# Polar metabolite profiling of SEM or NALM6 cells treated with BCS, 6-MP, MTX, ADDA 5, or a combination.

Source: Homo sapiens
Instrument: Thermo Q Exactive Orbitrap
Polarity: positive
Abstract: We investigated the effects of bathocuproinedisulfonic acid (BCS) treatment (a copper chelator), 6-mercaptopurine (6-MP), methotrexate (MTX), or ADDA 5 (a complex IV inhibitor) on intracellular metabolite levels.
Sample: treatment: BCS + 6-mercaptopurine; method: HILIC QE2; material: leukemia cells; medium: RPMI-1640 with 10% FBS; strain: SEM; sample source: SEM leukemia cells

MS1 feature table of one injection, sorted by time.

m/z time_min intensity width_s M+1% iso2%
87.055 3.50 1.3e6 16 - -
82.053 3.50 1.2e6 6 - -
100.087 3.50 1.1e6 9 - -
124.093 3.50 9.1e5 43 - -
158.092 3.50 7.4e5 19 - -
86.084 3.50 6.8e5 7 - -
99.068 3.50 6.8e5 9 - -
97.063 3.50 6.1e5 6 - -
72.068 3.50 5.7e5 6 - -
121.064 3.50 5.0e5 46 - -
98.075 3.50 4.6e5 4 - -
150.074 3.50 4.3e5 15 - -
84.044 3.50 4.2e5 25 - -
124.123 3.50 3.1e5 7 - -
113.090 3.50 2.4e5 100 - -
108.068 3.50 2.1e5 54 - -
524.097 3.50 1.6e5 16 - -
288.071 3.52 1.1e6 16 - -
152.071 3.52 5.3e5 15 - -
142.050 3.52 4.0e5 26 - -
134.060 3.52 1.9e5 12 - -
126.087 3.52 1.8e5 15 - -
377.165 3.52 1.6e5 16 - -
100.039 3.55 3.0e5 34 - -
306.081 3.57 9.8e5 18 13 -
111.055 3.57 8.9e5 35 - -
232.154 3.57 7.3e5 20 - -
73.076 3.57 7.0e5 15 - -
114.068 3.57 4.6e5 12 - -
185.103 3.57 3.6e5 15 - -
157.061 3.57 2.6e5 15 - -
145.097 3.57 2.5e5 23 - -
172.108 3.57 2.2e5 22 - -
270.097 3.57 1.9e5 15 - -
704.577 3.57 1.5e5 13 - -
873.921 3.59 1.1e6 28 39 29
878.876 3.59 1.0e6 10 23 38
479.945 3.59 8.6e5 39 18 -
279.058 3.59 6.7e5 20 - -
165.066 3.59 4.7e5 33 - -
382.070 3.59 2.8e5 22 - -
905.892 3.59 2.8e5 12 - -
910.848 3.59 2.4e5 22 - -
289.074 3.59 2.1e5 15 - -
269.076 3.59 1.8e5 32 - -
790.621 3.59 1.8e5 26 - -
341.036 3.59 1.7e5 15 - -
380.167 3.59 1.6e5 22 - -
121.040 3.59 1.6e5 10 - -
184.061 3.59 1.5e5 35 - -
468.904 3.59 1.5e5 9 - -
177.066 3.62 4.8e5 35 - -
202.071 3.62 2.8e5 38 - -
323.104 3.62 2.4e5 10 - -
797.623 3.62 2.0e5 12 - -
101.107 3.62 2.0e5 15 - -
206.066 3.62 1.9e5 22 - -
126.086 3.62 1.8e5 12 - -
548.010 3.62 1.6e5 15 - -
446.112 3.62 1.6e5 13 - -
235.008 3.62 1.5e5 19 - -
420.318 3.62 1.4e5 152 - -
195.077 3.64 1.4e6 58 - -
127.087 3.64 1.2e6 26 - -
359.108 3.64 1.0e6 20 14 -
466.907 3.64 7.0e5 17 - -
482.905 3.64 5.8e5 29 - -
260.113 3.64 4.8e5 23 - -
269.046 3.64 3.8e5 12 - -
144.066 3.64 3.3e5 39 - -
146.092 3.64 2.1e5 37 - -
115.039 3.64 1.9e5 16 - -
239.149 3.64 1.7e5 35 - -
157.097 3.64 1.6e5 19 - -
128.071 3.64 1.5e5 17 - -
124.082 3.67 1.5e6 25 - -
135.080 3.67 2.4e5 28 - -
211.071 3.67 2.3e5 22 - -
459.993 3.67 1.6e5 17 - -
131.034 3.69 6.6e5 15 - -
179.112 3.69 1.7e5 29 - -
257.089 3.72 1.9e5 13 - -
82.053 3.74 1.5e6 13 - -
174.076 3.74 7.2e5 49 - -
186.076 3.74 7.0e5 26 - -
86.084 3.74 5.8e5 9 - -
150.055 3.74 2.8e5 28 - -
126.087 3.74 1.9e5 17 - -
163.112 3.76 1.7e5 61 - -
185.103 3.79 2.0e5 75 - -
243.097 3.81 1.3e6 38 - -
168.066 3.81 1.0e6 22 - -
171.076 3.81 9.3e5 42 - -
162.076 3.81 4.5e5 19 - -
846.904 3.81 3.3e5 14 - -
428.951 3.81 2.3e5 41 - -
144.085 3.81 2.3e5 17 - -
118.065 3.81 2.2e5 48 - -
474.009 3.81 2.1e5 33 - -
774.598 3.81 1.7e5 12 - -
784.582 3.81 1.6e5 10 - -
448.976 3.84 1.4e6 46 - -
212.055 3.84 6.6e5 44 - -
446.010 3.84 4.6e5 58 - -
257.090 3.84 3.2e5 23 - -
234.134 3.84 2.9e5 54 - -
246.061 3.84 2.7e5 45 - -
262.092 3.84 2.5e5 44 - -
234.098 3.84 2.0e5 51 - -
150.128 3.84 1.7e5 93 - -
130.159 3.84 1.6e5 25 - -
470.032 3.84 1.6e5 30 - -
191.164 3.84 1.6e5 14 - -
399.103 3.84 1.5e5 12 - -
172.141 3.86 1.4e5 122 - -
179.027 3.88 2.7e5 22 - -
98.067 3.88 2.5e5 17 - -
70.065 3.88 1.5e5 13 - -
324.017 3.91 7.0e5 17 - -
271.092 3.91 6.2e5 14 - -
359.054 3.91 3.4e5 6 - -
816.931 3.91 3.3e5 56 - -
377.166 3.91 2.0e5 42 - -
140.034 3.91 1.8e5 16 - -
253.082 3.91 1.8e5 35 - -
196.080 3.91 1.7e5 14 - -
111.493 3.91 1.4e5 42 - -
335.105 3.93 1.8e6 33 20 -
230.066 3.93 7.3e5 19 - -
342.027 3.93 6.3e5 17 - -
154.050 3.93 4.8e5 32 - -
196.061 3.93 4.4e5 23 - -
255.097 3.93 4.0e5 23 - -
306.006 3.93 2.5e5 19 - -
663.453 3.93 1.9e5 84 - -
380.167 3.93 1.8e5 35 - -
268.129 3.93 1.5e5 19 - -
76.039 3.98 1.4e6 14 - -
82.053 3.98 1.4e6 14 - -
72.068 3.98 5.0e5 25 - -
98.068 3.98 2.9e5 25 - -
513.020 3.98 2.7e5 28 - -
153.066 4.01 3.6e5 110 - -
252.108 4.01 2.4e5 27 - -
135.080 4.01 2.4e5 25 - -
224.114 4.01 2.0e5 27 - -
198.087 4.01 1.4e5 17 - -
105.045 4.01 1.4e5 10 - -
133.076 4.03 4.6e5 41 - -
86.060 4.03 4.1e5 80 - -
446.003 4.03 3.6e5 39 - -
270.097 4.03 2.0e5 22 - -
260.076 4.03 1.7e5 59 - -
124.051 4.05 6.7e5 16 - -
257.091 4.05 3.5e5 20 - -
181.090 4.05 2.8e5 35 - -
168.096 4.05 2.0e5 26 - -
242.066 4.05 1.4e5 23 - -
124.082 4.08 1.8e6 39 - -
99.079 4.08 1.7e6 25 - -
100.063 4.08 1.6e6 23 - -
111.067 4.08 1.3e6 13 - -
151.087 4.08 7.3e5 46 - -
139.050 4.08 7.1e5 27 - -
96.056 4.08 6.1e5 14 - -
99.068 4.08 4.4e5 19 - -
149.095 4.08 3.2e5 23 - -
272.999 4.08 3.1e5 55 - -
82.048 4.10 2.5e5 25 - -
97.040 4.10 1.4e5 23 - -
104.071 4.13 1.2e6 26 - -
184.072 4.13 3.7e5 20 - -
445.936 4.13 1.4e5 20 - -
842.950 4.15 1.9e5 29 - -
124.071 4.15 1.5e5 19 - -
101.107 4.15 1.4e5 22 - -
418.961 4.17 1.5e6 111 - -
815.936 4.17 4.8e5 64 - -
319.020 4.17 3.9e5 26 - -
445.952 4.17 3.5e5 32 - -
412.936 4.17 2.7e5 39 - -
167.154 4.17 1.6e5 19 - -
241.064 4.20 1.3e6 9 - -
225.069 4.20 5.6e5 10 - -
193.108 4.20 4.8e5 19 - -
341.097 4.20 3.9e5 58 - -
139.062 4.20 2.5e5 20 - -
180.077 4.20 2.3e5 35 - -
155.045 4.20 2.3e5 39 - -
194.092 4.20 2.2e5 13 - -
156.113 4.20 2.1e5 35 - -
207.088 4.20 2.1e5 14 - -
211.119 4.20 2.0e5 10 - -
172.108 4.20 2.0e5 16 - -
199.984 4.20 1.9e5 22 - -
222.099 4.20 1.8e5 10 - -
169.061 4.20 1.8e5 74 - -
341.037 4.20 1.7e5 19 - -
236.114 4.20 1.7e5 19 - -
144.113 4.20 1.7e5 9 - -
